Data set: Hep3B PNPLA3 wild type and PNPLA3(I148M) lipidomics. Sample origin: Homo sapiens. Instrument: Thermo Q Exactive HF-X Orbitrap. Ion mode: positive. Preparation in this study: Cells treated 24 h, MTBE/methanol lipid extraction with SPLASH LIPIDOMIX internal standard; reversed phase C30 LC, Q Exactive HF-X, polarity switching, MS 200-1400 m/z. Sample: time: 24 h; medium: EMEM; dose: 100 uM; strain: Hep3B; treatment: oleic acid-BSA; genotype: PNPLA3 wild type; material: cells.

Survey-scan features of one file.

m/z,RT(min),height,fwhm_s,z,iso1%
859.7151,21.02,2.2e6,4,-,-
537.4876,21.02,1.8e6,8,-,-
1659.5415,21.02,1.8e6,4,-,-
707.6006,21.02,1.8e6,6,-,-
1027.8081,21.02,1.5e6,4,-,-
732.5500,21.02,1.2e6,5,-,-
584.4721,21.02,9.2e5,5,-,-
1036.8894,21.04,4.3e6,4,1,61
723.6012,21.04,3.9e6,11,-,-
1001.7927,21.04,3.3e6,4,1,67
729.6573,21.04,2.1e6,18,-,-
526.4308,21.04,1.8e6,16,-,-
704.6295,21.04,1.6e6,15,-,-
914.8883,21.04,1.4e6,4,-,-
246.1010,21.04,7.8e5,4,-,-
745.6556,21.05,5.6e6,18,-,-
683.6077,21.05,4.7e6,21,-,-
985.8781,21.05,3.1e6,20,-,-
663.4528,21.05,2.0e6,17,-,-
759.6722,21.05,1.9e6,18,-,-
214.3556,21.05,1.8e6,4,-,-
853.8035,21.05,1.7e6,5,-,-
556.4418,21.05,1.2e6,7,-,-
1894.6853,21.07,4.3e6,4,1,114
994.8769,21.07,2.7e6,4,1,97
881.8275,21.07,2.7e6,4,-,-
570.4577,21.07,1.9e6,19,-,-
614.4830,21.07,1.6e6,15,-,-
951.7771,21.08,8.5e6,4,1,57
972.8924,21.08,7.8e6,5,1,53
1867.6616,21.08,3.3e6,4,1,142
1849.6205,21.10,8.1e6,4,1,80
971.8774,21.10,7.0e6,6,-,-
214.3513,21.10,5.0e6,12,-,-
232.7144,21.10,4.9e6,5,-,-
913.8196,21.10,4.2e6,5,-,-
232.9650,21.10,3.5e6,5,-,-
232.9582,21.10,2.8e6,5,-,-
204.8472,21.11,6.5e6,4,3,40
205.0702,21.11,6.3e6,4,-,-
204.9648,21.11,5.2e6,4,-,-
232.7071,21.11,4.6e6,6,-,-
204.8533,21.11,3.4e6,4,-,-
205.0762,21.11,3.2e6,4,-,-
922.5941,21.12,8.7e6,4,-,-
923.5845,21.12,5.8e6,4,-,-
940.2288,21.12,5.0e6,5,1,36
201.9568,21.14,6.4e6,4,-,-
202.1797,21.14,5.2e6,4,-,-
202.0740,21.14,4.5e6,4,-,-
1870.6787,21.14,3.6e6,5,1,84
914.8268,21.14,3.5e6,8,-,-
201.9624,21.14,3.0e6,4,-,-
1797.5876,21.15,6.0e6,4,1,75
960.8568,21.17,8.3e6,5,1,78
913.8641,21.17,8.2e6,5,-,-
226.2037,21.17,4.9e6,6,-,-
226.2104,21.17,4.2e6,5,-,-
925.7635,21.17,3.4e6,7,-,-
226.4546,21.17,3.2e6,5,-,-
898.9059,21.17,2.9e6,5,-,-
888.8064,21.17,2.8e6,8,-,-
302.7901,21.17,2.3e6,12,-,-
1771.5778,21.18,4.9e6,5,1,71
226.4608,21.18,2.3e6,5,-,-
886.4876,21.22,7.7e6,5,-,-
871.2456,21.22,7.2e6,5,-,-
1745.5595,21.22,6.2e6,4,1,61
214.3554,21.22,5.4e6,8,-,-
872.2367,21.22,4.3e6,7,-,-
887.5023,21.22,4.0e6,5,-,-
219.7000,21.22,3.2e6,6,-,-
219.7063,21.22,3.2e6,5,-,-
219.9509,21.22,2.5e6,5,-,-
899.7457,21.23,4.7e6,5,1,63
1476.3735,21.23,2.0e6,5,-,-
981.8648,21.25,1.8e6,7,-,-
213.2020,21.25,1.7e6,4,-,-
213.4526,21.25,1.5e6,4,-,-
213.4475,21.25,1.3e6,4,-,-
908.8272,21.26,8.1e6,4,1,75
1501.3863,21.26,6.4e6,4,1,97
1527.3987,21.26,2.4e6,7,1,95
1753.6155,21.26,2.3e6,5,1,146
873.7307,21.27,4.6e6,5,1,61
994.8790,21.27,2.8e6,4,1,61
1315.2017,21.29,5.0e6,4,1,103
935.8022,21.29,3.9e6,6,1,79
1237.1556,21.29,3.1e6,5,1,123
1013.8484,21.29,1.9e6,5,-,-
1833.6995,21.29,1.4e6,4,1,107
1912.7485,21.29,1.3e6,4,-,-
1289.1884,21.30,5.5e6,6,1,110
1860.7269,21.30,3.9e6,4,1,82
614.5871,21.30,3.4e6,3,-,-
1194.1123,21.30,2.3e6,3,-,-
671.5743,21.30,2.1e6,4,-,-
243.2107,21.30,2.0e6,5,-,-
1341.2212,21.30,1.7e6,5,1,116
725.6867,21.30,1.7e6,16,1,54
287.2731,21.30,1.6e6,4,-,-
257.2262,21.30,1.4e6,4,-,-
1886.7423,21.30,1.4e6,7,-,-
273.2575,21.30,8.9e5,4,-,-
367.3357,21.32,1.6e6,4,-,-
697.5901,21.32,1.5e6,4,-,-
707.6056,21.32,1.3e6,13,-,-
391.2840,21.32,1.1e6,13,-,-
649.5925,21.32,8.0e5,4,-,-
537.5352,21.32,7.5e5,9,-,-
1872.6979,21.32,7.1e5,7,-,-
371.3153,21.32,6.7e5,9,-,-
949.8182,21.33,8.5e6,5,1,60
916.8323,21.33,5.5e6,6,1,57
383.3671,21.33,3.4e6,5,1,32
645.5811,21.33,3.2e6,5,1,53
968.8672,21.33,3.2e6,6,1,59
1000.8903,21.33,3.1e6,6,-,-
965.7932,21.33,2.7e6,5,1,65
961.8183,21.33,2.6e6,8,1,77
987.8338,21.33,2.3e6,7,1,77
617.5502,21.33,2.0e6,7,1,46
664.4575,21.33,1.7e6,20,-,-
1002.9011,21.33,1.1e6,8,-,-
452.3943,21.33,9.7e5,15,-,-
628.5000,21.33,8.7e5,14,-,-
954.8476,21.33,8.6e5,4,-,-
256.2633,21.33,7.5e5,12,-,-
977.7932,21.33,7.4e5,5,-,-
571.4606,21.33,6.9e5,11,-,-
869.8264,21.35,2.1e6,5,-,-
1846.6811,21.35,1.9e6,4,1,95
1567.4329,21.35,1.0e6,5,-,-
1051.9151,21.35,8.5e5,8,-,-
1884.6960,21.35,8.3e5,7,-,-
1831.6613,21.35,7.6e5,6,1,117
1569.4439,21.35,7.3e5,6,-,-
420.3184,21.35,7.1e5,12,-,-
890.8171,21.36,5.9e6,5,1,74
383.3306,21.36,1.5e6,5,-,-
730.6600,21.36,1.2e6,26,-,-
1367.2345,21.36,1.2e6,4,1,108
1620.4672,21.36,1.1e6,4,-,-
1858.6859,21.36,1.0e6,6,-,-
229.7079,21.36,9.9e5,4,-,-
1038.9092,21.36,9.3e5,6,-,-
725.6081,21.36,8.3e5,10,-,-
825.7740,21.36,8.2e5,6,-,-
424.3631,21.36,8.0e5,7,-,-
394.3524,21.36,8.0e5,15,-,-
350.3263,21.36,6.6e5,11,-,-
229.9589,21.36,6.1e5,5,-,-
974.8738,21.38,8.6e6,5,1,71
1006.8792,21.38,7.4e6,5,1,84
745.6560,21.38,6.6e6,12,-,-
939.7777,21.38,5.9e6,5,1,60
723.6016,21.38,5.4e6,14,-,-
1819.6638,21.38,4.4e6,5,1,109
665.5985,21.38,4.4e6,31,-,-
589.5556,21.38,1.9e6,4,-,-
482.4052,21.38,1.5e6,223,-,-
565.5663,21.38,1.0e6,11,-,-
352.2456,21.38,9.5e5,13,-,-
862.8219,21.39,6.7e6,4,1,66
591.5344,21.39,4.0e6,8,1,45
684.6114,21.39,2.3e6,29,-,-
961.8988,21.39,2.0e6,5,-,-
1027.9128,21.39,1.4e6,10,-,-
438.3786,21.39,1.2e6,18,-,-
512.3008,21.39,1.1e6,12,-,-
282.2790,21.39,1.1e6,14,-,-
271.1515,21.39,1.1e6,10,-,-
1593.4460,21.39,1.1e6,11,1,130
739.5741,21.39,9.2e5,9,-,-
943.8505,21.39,8.8e5,6,-,-
688.6338,21.39,8.0e5,6,-,-
743.6781,21.39,7.9e5,11,-,-
688.5208,21.39,7.0e5,11,-,-
716.5522,21.39,6.3e5,9,-,-
1793.6481,21.41,4.8e6,4,1,115
864.7994,21.41,1.3e6,5,1,78
217.1046,21.41,1.2e6,13,-,-
948.8583,21.42,8.1e6,6,1,70
913.7622,21.42,5.3e6,5,1,60
996.8951,21.42,3.8e6,8,1,84
1060.9265,21.42,3.0e6,6,1,103
1767.6331,21.42,2.9e6,4,1,130
563.5395,21.42,2.0e6,7,1,31
1039.8661,21.42,1.4e6,5,1,57
313.1431,21.42,1.0e6,20,-,-
403.2324,21.42,8.2e5,11,-,-
223.2042,21.42,7.3e5,4,-,-
546.2851,21.42,6.8e5,11,-,-
593.5503,21.44,4.9e6,5,1,51
836.8064,21.44,4.6e6,5,1,56
760.5832,21.44,1.9e6,23,-,-
885.0838,21.44,1.7e6,4,-,-
900.6784,21.44,1.6e6,4,-,-
234.0972,21.44,9.5e5,12,-,-
1065.9255,21.44,8.4e5,11,-,-
717.6132,21.44,8.0e5,13,-,-
871.7730,21.45,6.3e6,4,1,65
565.5188,21.45,2.7e6,8,1,47
381.3515,21.45,2.5e6,4,-,-
1014.8529,21.45,1.2e6,6,-,-
338.3415,21.45,1.2e6,13,-,-
512.4158,21.45,9.5e5,12,-,-
211.1328,21.45,7.9e5,8,-,-
790.5888,21.45,6.2e5,6,-,-
923.8481,21.47,1.8e6,4,-,-
1317.2190,21.47,1.5e6,3,-,-
1079.9465,21.47,7.2e5,7,-,-
680.6367,21.47,7.1e5,7,-,-
1291.2035,21.48,6.3e6,4,1,85
850.7846,21.48,5.5e6,4,1,74
874.7850,21.48,5.3e6,4,-,-
654.6188,21.48,2.9e6,4,1,50
980.8643,21.48,1.9e6,4,-,-
909.8624,21.48,1.0e6,4,-,-
285.2424,21.48,7.4e5,11,-,-
1381.2498,21.49,5.0e6,4,1,107
967.6188,21.49,4.0e6,9,-,-
950.2576,21.49,3.9e6,9,-,-
749.6210,21.49,3.3e6,4,-,-
951.2462,21.49,2.8e6,8,-,-
968.6385,21.49,2.7e6,5,-,-
989.8478,21.49,1.6e6,9,-,-
1808.6639,21.49,1.1e6,4,-,-
257.2263,21.49,1.0e6,3,-,-
1028.9149,21.49,8.7e5,13,-,-
979.8093,21.51,7.8e6,6,1,69
941.8540,21.51,2.2e6,4,-,-
683.6574,21.51,2.0e6,31,-,-
658.5101,21.51,1.5e6,225,-,-
1074.9649,21.51,1.0e6,4,-,-
1000.9250,21.52,5.5e6,5,1,82
999.9093,21.52,4.2e6,6,-,-
239.7150,21.52,2.9e6,5,-,-
1925.7408,21.52,2.7e6,4,1,139
1906.6902,21.52,2.4e6,4,-,-
239.7225,21.52,2.2e6,5,-,-
998.9043,21.52,1.7e6,12,-,-
211.1883,21.52,1.4e6,4,-,-
239.9730,21.52,1.4e6,4,-,-
468.3896,21.52,1.0e6,7,-,-
218.2114,21.52,7.4e5,11,-,-
1659.4939,21.54,6.6e6,4,1,117
958.3460,21.54,1.9e6,4,-,-
239.9661,21.54,1.5e6,6,-,-
1878.6829,21.55,2.9e6,4,1,122
666.6008,21.55,2.1e6,19,-,-
208.2977,21.55,1.9e6,4,-,-
233.4688,21.55,1.4e6,6,-,-
953.7943,21.57,5.9e6,7,1,69
665.6550,21.57,4.2e6,35,-,-
975.9122,21.57,3.6e6,6,1,46
214.3514,21.57,3.1e6,11,-,-
932.3427,21.57,2.5e6,5,1,72
233.2113,21.57,2.3e6,7,-,-
205.4070,21.57,2.0e6,4,-,-
770.6818,21.57,1.8e6,4,-,-
526.4313,21.57,1.6e6,40,-,-
915.8405,21.57,1.6e6,7,-,-
233.4624,21.57,1.6e6,7,-,-
556.4419,21.57,1.1e6,27,-,-
1852.6431,21.58,3.1e6,5,1,157
233.2185,21.58,2.1e6,5,-,-
205.2956,21.58,1.6e6,4,-,-
205.5186,21.58,1.5e6,3,-,-
703.6549,21.58,1.3e6,18,-,-
575.5030,21.58,1.1e6,8,-,-
628.4996,21.58,8.5e5,9,-,-
941.2418,21.60,4.3e6,3,-,-
967.8802,21.60,1.9e6,28,-,-
202.4051,21.60,9.9e5,3,-,-
924.5934,21.61,4.9e6,5,-,-
657.5930,21.61,3.9e6,47,1,46
956.8648,21.61,3.2e6,4,1,69
942.2602,21.61,2.9e6,5,-,-
1826.6337,21.61,2.9e6,4,1,141
570.4576,21.61,1.8e6,207,-,-
202.5163,21.61,1.5e6,4,-,-
202.6281,21.61,1.2e6,3,-,-
898.9235,21.63,4.0e6,5,-,-
914.8820,21.63,3.8e6,5,-,-
949.8963,21.63,3.4e6,5,-,-
906.3504,21.63,1.4e6,4,-,-
877.8052,21.63,1.2e6,9,1,83
226.9649,21.63,1.1e6,4,-,-
226.9586,21.63,1.0e6,5,-,-
679.6338,21.63,9.5e5,5,-,-
927.7775,21.64,5.4e6,5,1,93
1800.6190,21.64,3.3e6,4,1,110
915.8966,21.64,2.8e6,7,-,-
899.9124,21.64,2.7e6,5,-,-
226.7077,21.64,1.4e6,5,-,-
226.7143,21.64,1.4e6,7,-,-
903.8179,21.66,9.4e5,5,-,-
394.3527,21.66,6.7e5,5,-,-
1036.9259,21.67,7.8e6,5,1,82
937.8640,21.67,5.6e6,4,1,27
901.7634,21.67,4.6e6,4,-,-
873.2389,21.67,2.7e6,4,-,-
874.2313,21.67,1.5e6,4,-,-
704.6305,21.67,1.2e6,8,-,-
1005.8586,21.67,1.0e6,8,-,-
551.5035,21.68,3.1e6,4,-,-
759.6753,21.68,2.3e6,14,-,-
850.7845,21.68,1.3e6,5,-,-
852.7995,21.68,8.6e5,4,-,-
1990.9695,21.70,5.8e6,3,-,-
1992.9744,21.70,4.9e6,3,-,-
680.6339,21.70,3.6e6,4,-,-
663.6083,21.70,3.5e6,4,-,-
383.3671,21.70,3.3e6,4,-,-
758.6806,21.70,3.0e6,4,-,-
1332.2356,21.71,3.4e6,4,-,-
1317.3000,21.71,2.7e6,4,-,-
1353.2975,21.71,2.1e6,5,-,-
1301.2648,21.71,1.8e6,4,-,-
1309.2520,21.73,6.7e6,4,1,104
674.6714,21.73,4.0e6,5,-,-
214.3545,21.73,3.1e6,18,-,-
368.2804,21.73,1.5e6,7,-,-
600.4682,21.73,1.1e6,202,-,-
1027.9109,21.73,8.8e5,15,-,-
229.1950,21.74,7.4e6,6,1,19
217.1951,21.74,5.3e6,6,-,-
313.2887,21.74,3.8e6,6,1,32
245.2263,21.74,3.0e6,7,-,-
205.1950,21.74,2.9e6,5,-,-
299.2733,21.74,2.4e6,7,-,-
235.2419,21.74,2.1e6,6,-,-
219.7605,21.74,2.0e6,5,-,-
219.8723,21.74,1.6e6,5,-,-
271.2418,21.74,1.6e6,4,-,-
219.6492,21.74,1.6e6,5,-,-
218.1984,21.74,1.4e6,5,-,-
302.7904,21.74,1.3e6,20,-,-
249.2576,21.74,1.2e6,7,-,-
247.2420,21.76,8.2e6,6,1,20
273.2576,21.76,7.8e6,5,1,28
219.2108,21.76,7.5e6,5,-,-
233.2264,21.76,7.5e6,6,1,21
203.1795,21.76,7.0e6,7,1,16
201.1638,21.76,6.6e6,7,1,23
261.2576,21.76,4.1e6,6,-,-
327.3045,21.76,2.6e6,5,-,-
255.2106,21.76,2.4e6,5,-,-
285.2575,21.76,2.3e6,7,-,-
386.3775,21.76,1.9e6,5,-,-
207.2105,21.76,1.7e6,6,-,-
241.1950,21.76,1.1e6,7,-,-
330.0538,21.76,9.7e5,4,-,-
371.4345,21.77,5.0e6,8,-,-
367.2857,21.77,4.7e6,8,-,-
651.6068,21.77,4.5e6,4,1,32
218.9778,21.77,3.5e6,5,-,-
221.2262,21.77,2.6e6,6,-,-
219.0894,21.77,2.5e6,5,-,-
218.8664,21.77,2.4e6,5,3,66
1305.3416,21.77,1.7e6,5,-,-
218.9845,21.77,1.5e6,4,-,-
372.4465,21.77,1.3e6,9,-,-
219.0958,21.77,1.2e6,5,-,-
218.8728,21.77,1.2e6,4,-,-
300.2766,21.77,9.9e5,4,-,-
689.5629,21.77,8.9e5,7,-,-
1324.1800,21.79,3.9e6,5,1,104
673.5886,21.79,2.5e6,6,1,53
512.4159,21.79,1.2e6,19,-,-
1345.2503,21.80,8.4e6,5,1,93
694.6501,21.80,7.3e6,5,1,62
724.6606,21.80,1.5e6,5,-,-
1062.9428,21.82,8.4e6,4,1,87
1333.2502,21.82,5.8e6,4,1,88
998.9110,21.82,3.7e6,5,1,55
273.1849,21.82,9.3e5,14,-,-
951.8352,21.82,9.1e5,4,-,-
724.5144,21.82,7.0e5,5,-,-
1037.9290,21.83,4.9e6,8,-,-
1300.2631,21.83,4.8e6,4,1,92
663.4538,21.83,4.4e6,20,1,53
1958.8393,21.83,3.0e6,3,-,-
1276.1922,21.83,2.5e6,4,-,-
391.2836,21.83,1.4e6,16,-,-
967.8811,21.83,1.3e6,8,-,-
452.3943,21.83,9.7e5,8,-,-
1925.8651,21.85,1.9e6,4,-,-
591.5710,21.85,7.2e5,5,-,-
301.2889,21.86,5.9e6,4,1,23
1897.7465,21.86,4.9e6,4,1,67
1290.2095,21.86,4.4e6,4,1,91
1272.1554,21.86,3.2e6,5,1,97
210.3061,21.86,2.7e6,4,-,-
1033.9688,21.86,2.4e6,4,1,74
993.9345,21.86,2.4e6,4,1,79
210.4176,21.86,2.1e6,4,-,-
210.1947,21.86,2.0e6,4,3,50
680.4805,21.86,1.7e6,17,-,-
